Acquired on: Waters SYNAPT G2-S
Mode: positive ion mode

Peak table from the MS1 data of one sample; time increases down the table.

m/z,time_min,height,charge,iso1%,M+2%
421.146,5.80,2.7e3,-,-,-
369.152,5.80,2.0e3,-,-,-
221.117,5.80,1.5e3,-,-,-
231.100,5.80,1.3e3,-,-,-
149.060,5.80,9.2e2,-,-,-
151.112,5.80,8.5e2,-,-,-
279.120,5.86,1.9e3,-,-,-
223.096,5.94,3.0e3,-,-,-
423.163,5.94,2.6e3,-,-,-
450.176,5.94,2.2e3,-,-,-
467.189,5.94,2.1e3,-,-,-
283.151,5.94,1.8e3,-,-,-
335.146,5.94,1.5e3,-,-,-
254.143,5.94,1.2e3,-,-,-
431.134,5.94,1.1e3,-,-,-
414.267,5.94,7.1e2,-,-,-
308.185,6.00,3.1e3,-,-,-
449.141,6.00,3.0e3,-,-,-
469.166,6.00,2.8e3,-,-,-
219.138,6.00,2.7e3,-,-,-
183.117,6.00,1.9e3,-,-,-
236.169,6.00,9.5e2,-,-,-
501.229,6.08,3.3e3,-,-,-
217.123,6.08,3.1e3,-,-,-
118.087,6.08,1.9e3,-,-,-
205.087,6.08,1.4e3,-,-,-
117.071,6.14,3.2e3,-,-,-
121.065,6.14,3.2e3,-,-,-
322.200,6.14,2.9e3,-,-,-
128.063,6.14,2.7e3,-,-,-
115.055,6.14,2.3e3,-,-,-
143.086,6.14,2.2e3,-,-,-
203.071,6.14,2.0e3,-,-,-
135.081,6.14,1.9e3,-,-,-
141.070,6.14,1.7e3,-,-,-
187.113,6.14,1.6e3,-,-,-
133.065,6.14,1.4e3,-,-,-
153.069,6.14,1.4e3,-,-,-
152.063,6.14,1.3e3,-,-,-
105.071,6.22,3.3e3,-,-,-
309.131,6.22,3.3e3,-,-,-
303.157,6.22,3.0e3,-,-,-
399.200,6.22,3.0e3,-,-,-
301.183,6.22,2.9e3,-,-,-
334.167,6.22,2.6e3,-,-,-
209.116,6.22,1.9e3,-,-,-
339.178,6.22,1.9e3,-,-,-
439.156,6.22,1.6e3,-,-,-
495.219,6.22,1.4e3,-,-,-
325.199,6.22,1.3e3,-,-,-
483.145,6.22,1.3e3,-,-,-
429.172,6.28,2.8e3,-,-,-
109.102,6.28,2.4e3,-,-,-
195.138,6.28,1.9e3,-,-,-
177.128,6.28,1.8e3,-,-,-
185.133,6.28,1.6e3,-,-,-
351.214,6.28,1.2e3,-,-,-
271.169,6.28,1.1e3,-,-,-
107.050,6.28,1.1e3,-,-,-
362.202,6.34,3.5e3,-,-,-
129.069,6.34,2.9e3,-,-,-
555.277,6.34,2.6e3,-,-,-
203.143,6.34,2.5e3,-,-,-
213.164,6.34,2.4e3,-,-,-
323.145,6.34,2.3e3,-,-,-
171.117,6.34,2.2e3,-,-,-
309.168,6.34,2.1e3,-,-,-
360.183,6.34,1.9e3,-,-,-
521.203,6.34,1.9e3,-,-,-
123.117,6.34,1.8e3,-,-,-
291.156,6.34,1.5e3,-,-,-
155.086,6.34,1.5e3,-,-,-
165.070,6.34,1.0e3,-,-,-
263.163,6.42,3.0e3,-,-,-
189.127,6.42,2.0e3,-,-,-
299.127,6.42,1.7e3,-,-,-
207.138,6.42,1.4e3,-,-,-
273.221,6.42,1.3e3,-,-,-
497.234,6.42,1.0e3,-,-,-
551.243,6.42,1.0e3,-,-,-
249.111,6.48,3.5e3,-,-,-
233.117,6.48,3.3e3,-,-,-
175.112,6.48,3.1e3,-,-,-
237.148,6.48,3.1e3,-,-,-
335.184,6.48,3.1e3,-,-,-
399.162,6.48,2.9e3,-,-,-
509.273,6.48,2.9e3,-,-,-
481.204,6.48,2.7e3,-,-,-
273.185,6.48,2.6e3,-,-,-
536.253,6.48,2.5e3,-,-,-
307.153,6.48,2.1e3,-,-,-
291.195,6.48,2.0e3,-,-,-
275.201,6.48,1.9e3,-,-,-
163.113,6.48,1.8e3,-,-,-
211.148,6.48,1.5e3,-,-,-
157.102,6.48,1.3e3,-,-,-
177.164,6.48,1.2e3,-,-,-
333.168,6.48,1.2e3,-,-,-
447.160,6.48,1.0e3,-,-,-
509.234,6.48,9.5e2,-,-,-
427.194,6.56,3.4e3,-,-,-
316.157,6.56,3.2e3,-,-,-
531.218,6.56,3.2e3,-,-,-
249.148,6.56,3.1e3,-,-,-
107.086,6.56,2.8e3,-,-,-
315.195,6.56,2.7e3,-,-,-
333.205,6.56,2.4e3,-,-,-
277.216,6.56,2.4e3,-,-,-
337.163,6.56,2.0e3,-,-,-
375.214,6.56,1.5e3,-,-,-
319.152,6.56,1.5e3,-,-,-
173.096,6.56,1.5e3,-,-,-
353.247,6.62,3.2e3,-,-,-
511.250,6.62,2.4e3,-,-,-
233.153,6.62,1.5e3,-,-,-
353.194,6.62,1.5e3,-,-,-
191.143,6.62,1.4e3,-,-,-
319.226,6.62,1.3e3,-,-,-
289.179,6.71,3.2e3,-,-,-
307.189,6.71,2.2e3,-,-,-
373.199,6.71,1.6e3,-,-,-
463.193,6.71,1.5e3,-,-,-
179.071,6.71,8.9e2,-,-,-
267.123,6.77,3.3e3,-,-,-
217.159,6.77,3.1e3,-,-,-
235.169,6.77,2.7e3,-,-,-
483.219,6.77,2.5e3,-,-,-
469.202,6.77,2.3e3,-,-,-
118.066,6.77,2.3e3,-,-,-
193.122,6.77,2.2e3,-,-,-
409.219,6.77,1.6e3,-,-,-
347.183,6.77,1.5e3,-,-,-
287.163,6.77,1.4e3,-,-,-
351.178,6.77,1.0e3,-,-,-
359.184,6.82,3.1e3,-,-,-
355.173,6.82,3.0e3,-,-,-
147.117,6.82,3.0e3,-,-,-
149.133,6.82,2.5e3,-,-,-
249.185,6.82,1.6e3,-,-,-
321.205,6.82,1.6e3,-,-,-
495.257,6.82,1.4e3,-,-,-
397.310,6.82,8.4e2,-,-,-
309.205,6.82,7.6e2,-,-,-
345.167,6.82,5.9e2,-,-,-
428.299,6.91,3.3e3,-,-,-
389.268,6.91,3.3e3,-,-,-
331.191,6.91,2.9e3,-,-,-
541.294,6.91,2.8e3,-,-,-
265.178,6.91,2.7e3,-,-,-
485.235,6.91,2.7e3,-,-,-
175.148,6.91,2.6e3,-,-,-
487.230,6.91,2.4e3,-,-,-
339.267,6.91,2.2e3,-,-,-
354.135,6.91,2.0e3,-,-,-
239.180,6.91,2.0e3,-,-,-
493.239,6.91,1.7e3,-,-,-
201.164,6.91,1.7e3,-,-,-
467.224,6.91,1.3e3,-,-,-
227.180,6.91,1.2e3,-,-,-
303.196,6.97,3.3e3,-,-,-
651.369,6.97,2.2e3,-,-,-
521.270,6.97,1.9e3,-,-,-
399.324,6.97,1.7e3,-,-,-
455.224,6.97,1.7e3,-,-,-
371.185,6.97,9.8e2,-,-,-
243.211,6.97,8.5e2,-,-,-
173.133,7.05,2.6e3,-,-,-
172.976,7.05,2.4e3,-,-,-
251.163,7.05,2.3e3,-,-,-
247.132,7.05,2.0e3,-,-,-
232.998,7.05,1.8e3,-,-,-
263.201,7.05,1.7e3,-,-,-
291.232,7.05,1.1e3,-,-,-
429.241,7.05,7.6e2,-,-,-
483.254,7.11,3.3e3,-,-,-
281.227,7.11,2.8e3,-,-,-
189.164,7.19,3.2e3,-,-,-
203.180,7.19,2.8e3,-,-,-
413.265,7.19,2.7e3,-,-,-
215.180,7.19,2.2e3,-,-,-
515.224,7.19,1.9e3,-,-,-
229.195,7.19,1.7e3,-,-,-
469.239,7.19,1.6e3,-,-,-
371.165,7.19,1.2e3,-,-,-
395.204,7.19,6.9e2,-,-,-
295.189,7.19,5.0e2,-,-,-
313.179,7.19,4.7e2,-,-,-
339.158,7.19,4.4e2,-,-,-
513.267,7.24,2.7e3,-,-,-
233.117,7.24,2.0e3,-,-,-
283.190,7.24,1.3e3,-,-,-
301.075,7.24,1.3e3,-,-,-
475.231,7.30,6.8e2,-,-,-
410.289,7.38,2.2e3,-,-,-
190.933,7.38,5.6e2,-,-,-
361.201,7.38,4.0e2,-,-,-
207.173,7.38,3.9e2,-,-,-
527.318,7.38,3.6e2,-,-,-
384.274,7.44,2.4e3,-,-,-
419.203,7.44,1.8e3,-,-,-
355.188,7.44,4.7e2,-,-,-
100.957,7.52,2.4e3,-,-,-
165.092,7.52,2.0e3,-,-,-
237.150,7.52,1.5e3,-,-,-
217.121,7.52,1.5e3,-,-,-
471.255,7.52,1.2e3,-,-,-
189.091,7.52,1.2e3,-,-,-
464.281,7.52,1.1e3,-,-,-
167.056,7.52,7.9e2,-,-,-
295.166,7.52,5.0e2,-,-,-
428.135,7.52,3.7e2,-,-,-
361.235,7.52,3.1e2,-,-,-
495.293,7.52,2.4e2,-,-,-
205.122,7.58,3.4e3,-,-,-
191.107,7.58,3.0e3,-,-,-
493.276,7.58,2.8e3,-,-,-
228.268,7.58,2.5e3,-,-,-
537.303,7.58,1.9e3,-,-,-
323.183,7.58,1.2e3,-,-,-
497.269,7.58,5.3e2,-,-,-
277.178,7.58,4.5e2,-,-,-
329.173,7.66,2.8e3,-,-,-
251.127,7.66,1.5e3,-,-,-
357.204,7.66,1.0e3,-,-,-
491.263,7.66,6.4e2,-,-,-
350.254,7.71,2.5e3,1,36,-
286.311,7.71,1.1e3,-,-,-
317.136,7.71,7.0e2,-,-,-
517.276,7.71,3.3e2,-,-,-
101.965,7.71,2.6e2,-,-,-
166.086,7.77,4.5e2,-,-,-
143.959,7.77,4.2e2,-,-,-
507.291,7.77,2.6e2,-,-,-
117.960,7.85,8.9e2,-,-,-
371.160,7.85,7.1e2,-,-,-
531.255,7.85,5.5e2,-,-,-
329.210,7.91,1.7e3,-,-,-
251.164,7.91,8.3e2,-,-,-
102.955,7.91,4.8e2,-,-,-
280.096,7.91,3.3e2,-,-,-
446.169,7.91,3.0e2,-,-,-
285.204,7.99,3.2e3,-,-,-
337.234,7.99,2.7e3,-,-,-
381.223,7.99,5.0e2,-,-,-
273.094,7.99,3.2e2,-,-,-
311.125,7.99,3.1e2,-,-,-
201.957,7.99,2.6e2,-,-,-
437.342,7.99,1.4e2,-,-,-
245.152,8.04,1.0e3,-,-,-
100.511,8.04,6.3e2,-,-,-
325.198,8.04,5.5e2,-,-,-
323.163,8.12,6.8e2,-,-,-
259.169,8.12,5.0e2,-,-,-
243.120,8.12,3.0e2,-,-,-
375.214,8.18,2.2e3,-,-,-
115.965,8.18,1.8e3,-,-,-
351.213,8.18,7.4e2,-,-,-
395.243,8.18,2.2e2,-,-,-
325.234,8.18,1.7e2,-,-,-
249.182,8.24,7.7e2,-,-,-
213.109,8.24,3.1e2,-,-,-
145.954,8.24,2.1e2,-,-,-
148.112,8.24,2.0e2,-,-,-
377.188,8.24,1.7e2,-,-,-
436.344,8.31,1.1e3,-,-,-
271.188,8.31,7.2e2,-,-,-
315.194,8.31,5.6e2,-,-,-
414.270,8.31,3.2e2,-,-,-
132.078,8.31,2.5e2,-,-,-
229.154,8.31,2.2e2,-,-,-
402.357,8.37,9.3e2,-,-,-
502.290,8.37,7.8e2,-,-,-
162.103,8.37,3.2e2,-,-,-
326.378,8.45,1.2e3,-,-,-
304.297,8.45,4.3e2,-,-,-
133.976,8.45,3.4e2,-,-,-
112.968,8.45,3.0e2,-,-,-
365.230,8.45,3.0e2,-,-,-
258.281,8.45,2.9e2,-,-,-
172.154,8.45,2.3e2,-,-,-
263.199,8.51,1.7e3,-,-,-
235.169,8.51,1.0e3,-,-,-
143.981,8.51,4.5e2,-,-,-
182.961,8.51,1.5e2,-,-,-
385.178,8.59,1.7e3,-,-,-
282.279,8.59,1.2e3,-,-,-
293.208,8.59,6.5e2,-,-,-
441.224,8.59,5.8e2,-,-,-
195.088,8.59,1.7e2,-,-,-
395.240,8.64,1.7e3,-,-,-
163.076,8.64,1.1e3,-,-,-
105.035,8.64,8.6e2,-,-,-
126.960,8.64,7.8e2,-,-,-
379.245,8.64,6.2e2,-,-,-
401.152,8.64,5.1e2,-,-,-
309.205,8.64,4.0e2,-,-,-
230.143,8.64,3.7e2,-,-,-
243.885,8.64,3.5e2,-,-,-
149.024,8.70,3.1e3,-,-,-
361.236,8.70,2.5e3,-,-,-
141.984,8.70,1.6e3,-,-,-
473.307,8.70,1.1e3,-,-,-
517.334,8.70,7.8e2,-,-,-
317.208,8.70,7.2e2,-,-,-
638.388,8.70,5.0e2,-,-,-
311.128,8.70,3.5e2,-,-,-
169.036,8.70,1.8e2,-,-,-
522.302,8.78,3.3e3,-,-,-
277.214,8.78,1.6e3,-,-,-
279.193,8.78,8.5e2,-,-,-
508.381,8.78,4.6e2,-,-,-
397.324,8.78,3.0e2,-,-,-
124.965,8.84,1.6e3,-,-,-
165.991,8.84,5.6e2,-,-,-
195.122,8.84,2.6e2,-,-,-
201.110,8.84,2.3e2,-,-,-
463.275,8.92,2.5e3,-,-,-
349.235,8.92,5.1e2,-,-,-
174.090,8.92,4.2e2,-,-,-
229.156,8.92,3.6e2,-,-,-
283.224,8.98,3.2e3,1,22,-
383.185,8.98,7.1e2,-,-,-
414.272,8.98,4.8e2,-,-,-
102.955,8.98,4.8e2,-,-,-
132.056,8.98,4.0e2,-,-,-
218.108,8.98,3.2e2,-,-,-
313.214,9.06,3.0e3,-,-,-
683.432,9.06,2.3e3,-,-,-
291.229,9.06,1.5e3,-,-,-
321.240,9.06,7.4e2,-,-,-
343.222,9.06,5.4e2,-,-,-
550.431,9.11,1.8e3,-,-,-
347.199,9.11,6.0e2,-,-,-
118.067,9.11,3.8e2,-,-,-
311.218,9.17,2.3e3,-,-,-
415.187,9.17,6.3e2,-,-,-
367.244,9.17,5.2e2,-,-,-
445.156,9.17,4.6e2,-,-,-
181.073,9.17,4.2e2,-,-,-
319.224,9.17,3.7e2,-,-,-
228.233,9.25,1.9e3,-,-,-
399.214,9.25,1.0e3,-,-,-
307.224,9.25,8.1e2,-,-,-
185.115,9.25,7.5e2,-,-,-
291.232,9.25,4.9e2,-,-,-
517.370,9.31,1.6e3,-,-,-
305.245,9.31,1.2e3,-,-,-
531.385,9.31,1.0e3,-,-,-
677.473,9.31,8.3e2,-,-,-
361.148,9.31,8.2e2,-,-,-
399.273,9.31,6.8e2,-,-,-
413.287,9.31,5.2e2,-,-,-
649.447,9.31,5.0e2,-,-,-
578.370,9.31,4.9e2,-,-,-
315.231,9.31,3.0e2,-,-,-
262.112,9.31,2.6e2,-,-,-
385.292,9.39,3.4e3,-,-,-
447.271,9.39,2.4e3,-,-,-
429.318,9.39,2.1e3,-,-,-
557.094,9.39,1.8e3,1,40,25
362.303,9.39,1.2e3,-,-,-
536.165,9.39,8.9e2,-,-,-
580.422,9.39,7.0e2,-,-,-
581.329,9.39,6.9e2,-,-,-
622.470,9.39,6.6e2,-,-,-
357.237,9.39,6.5e2,-,-,-
473.346,9.39,5.1e2,-,-,-
193.132,9.39,4.6e2,-,-,-
663.463,9.39,4.1e2,-,-,-
280.097,9.39,3.3e2,-,-,-
138.055,9.39,3.2e2,-,-,-
453.292,9.39,3.0e2,-,-,-
609.356,9.39,3.0e2,-,-,-
307.189,9.39,2.9e2,-,-,-
381.257,9.39,2.4e2,-,-,-
337.104,9.45,1.3e3,-,-,-
355.244,9.45,8.3e2,-,-,-
575.413,9.45,5.7e2,-,-,-
157.084,9.45,5.0e2,-,-,-
691.498,9.45,4.7e2,-,-,-
141.066,9.45,4.4e2,-,-,-
144.928,9.45,2.1e2,-,-,-
371.256,9.53,3.2e3,-,-,-
373.232,9.53,2.8e3,-,-,-
351.252,9.53,1.1e3,-,-,-
389.207,9.53,1.0e3,-,-,-
443.221,9.53,8.5e2,-,-,-
381.109,9.53,7.5e2,-,-,-
319.260,9.53,7.4e2,-,-,-
164.930,9.53,5.5e2,-,-,-
114.092,9.53,4.5e2,-,-,-
391.281,9.53,4.2e2,-,-,-
135.092,9.53,3.8e2,-,-,-
352.811,9.53,2.9e2,-,-,-
286.310,9.53,2.6e2,-,-,-
114.067,9.59,1.8e3,-,-,-
339.251,9.59,1.3e3,-,-,-
236.168,9.59,8.9e2,-,-,-
664.516,9.59,7.1e2,-,-,-
271.190,9.59,5.8e2,-,-,-
